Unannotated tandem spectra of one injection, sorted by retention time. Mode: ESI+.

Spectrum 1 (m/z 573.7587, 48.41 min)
121.065 5
133.086 17
149.023 10
157.122 46
159.138 7
173.117 6
175.133 100
176.136 9
182.190 6
203.092 3
227.201 24
228.204 14
233.175 32
234.178 5
264.065 6
291.215 9
304.098 5
307.263 4
309.227 5
337.182 9
355.194 9
357.209 9
362.138 7
367.269 5
413.268 9
426.800 5
438.114 14
445.136 6
447.150 11
457.137 5
473.136 3
474.134 10
475.147 31
497.025 5
501.016 15
532.038 7

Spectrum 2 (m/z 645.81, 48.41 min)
135.117 3
149.023 6
157.122 14
159.138 2
171.138 23
175.133 31
176.136 3
199.170 2
227.179 2
227.201 49
233.174 11
250.252 9
255.232 7
262.254 3
264.268 99
265.272 16
276.268 44
277.272 12
278.284 100
279.287 14
283.263 30
290.284 74
291.288 16
307.263 6
376.249 3

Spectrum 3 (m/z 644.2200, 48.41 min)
133.086 18
133.101 4
135.117 4
149.023 9
149.133 2
157.122 22
158.125 2
159.138 3
175.133 68
176.136 3
191.143 3
227.201 13
233.175 22
234.178 2
250.253 4
255.232 20
256.236 4
256.263 4
260.136 2
262.253 3
264.064 3
264.268 100
276.268 56
278.253 3
278.284 86
290.253 4
290.284 83
291.216 2
296.292 2
301.140 2
304.098 2
307.262 11
309.277 2
312.326 3
362.139 4
471.971 2

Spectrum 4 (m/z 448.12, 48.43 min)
149.024 56
149.045 49
150.026 4
150.044 19
151.041 12
167.055 51
168.056 19
169.051 12
223.063 6
224.064 3
225.043 23
226.043 14
227.040 11
299.061 4
301.060 3
324.986 7
325.987 14
326.983 15
327.987 3
341.018 5
342.018 9
343.014 7
343.994 15
344.993 12
345.994 4
359.028 43
360.029 100
361.026 94
362.026 30
363.024 10

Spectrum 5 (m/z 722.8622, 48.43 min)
157.122 31
163.148 11
175.133 79
184.073 20
199.169 25
213.185 29
227.201 38
233.175 35
241.216 19
255.232 47
256.235 11
269.247 15
278.284 11
299.258 16
303.304 28
307.263 22
313.273 100
314.277 21
321.315 29
325.274 11
338.196 15
338.341 41
356.211 26
357.209 22
366.231 12
369.336 34
384.243 34
385.241 26
402.253 10
413.266 10
430.248 18
523.473 12
535.472 79
536.476 23
537.488 42
538.492 17

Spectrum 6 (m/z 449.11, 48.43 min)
149.023 60
149.044 27
150.027 6
150.045 8
151.041 14
167.035 4
167.055 31
168.056 10
169.052 15
225.042 12
226.042 7
227.040 11
324.986 3
325.986 3
326.984 15
327.984 4
328.982 2
343.017 10
344.003 3
344.994 15
345.995 5
359.028 18
360.028 22
361.026 100
362.026 34
363.025 13
364.025 3

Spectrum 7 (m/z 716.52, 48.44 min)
149.023 13
157.122 13
159.138 3
171.138 7
175.133 29
176.136 2
176.992 2
191.143 10
195.003 57
227.200 100
228.204 17
233.175 14
278.283 3
283.262 3
291.216 3
299.060 4
307.262 7
309.279 9
312.326 2
313.274 4
326.341 5
355.069 3
363.289 5
369.336 3
447.290 2
523.472 13
524.475 10
525.478 20
526.479 4

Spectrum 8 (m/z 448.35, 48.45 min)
149.024 58
149.045 49
150.027 5
150.045 11
151.042 12
167.033 2
167.055 54
168.055 19
169.052 14
223.063 5
224.064 3
225.043 21
226.044 16
227.021 2
227.040 11
229.018 2
299.061 3
324.986 7
325.986 13
326.984 14
327.985 3
341.018 3
342.018 10
343.014 8
343.995 14
344.995 13
345.994 4
359.028 46
360.028 93
361.026 100
362.026 30
363.025 12

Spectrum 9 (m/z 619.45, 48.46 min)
133.086 3
149.024 2
157.122 8
175.133 15
184.073 2
199.169 26
200.173 2
227.201 100
228.204 11
233.174 6
255.232 33
256.235 5
264.268 5
265.272 4
282.279 3
340.358 5
517.195 2
603.547 2

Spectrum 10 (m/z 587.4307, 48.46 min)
123.117 7
133.086 18
133.101 4
135.117 5
149.023 12
149.133 5
157.122 34
158.126 3
159.138 7
173.072 5
174.072 8
175.133 70
176.136 6
177.112 5
199.169 7
225.043 4
227.200 100
228.204 67
229.207 10
231.114 5
233.175 18
257.247 14
264.066 9
277.216 5
285.278 9
301.143 4
304.097 6
307.263 6
362.140 9
413.265 6
420.181 5
456.441 6
484.988 6
501.019 12
535.473 8
563.376 4

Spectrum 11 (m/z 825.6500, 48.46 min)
227.201 95
228.204 18
255.232 100
256.235 21

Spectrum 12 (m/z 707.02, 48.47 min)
149.023 23
151.148 5
157.122 21
171.138 8
175.133 53
185.063 6
199.169 13
213.185 5
227.201 100
228.204 8
233.175 22
255.232 14
264.269 8
269.247 4
278.284 12
282.279 9
283.262 10
285.009 5
291.217 4
294.279 5
299.061 6
299.258 22
301.060 4
307.263 13
311.295 5
313.273 23
356.069 5
357.068 5
359.028 5
360.028 4
361.029 5
523.473 16
535.473 19
536.475 10
537.488 58
538.491 5

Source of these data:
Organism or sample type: Theonella swinhoei
Mass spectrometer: Q Exactive
Preparation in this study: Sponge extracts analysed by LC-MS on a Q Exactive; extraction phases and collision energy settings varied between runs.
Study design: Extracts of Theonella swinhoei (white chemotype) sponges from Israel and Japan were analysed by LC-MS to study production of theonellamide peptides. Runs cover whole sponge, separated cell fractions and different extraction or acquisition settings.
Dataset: Theonella swinhoei (white chemotype)
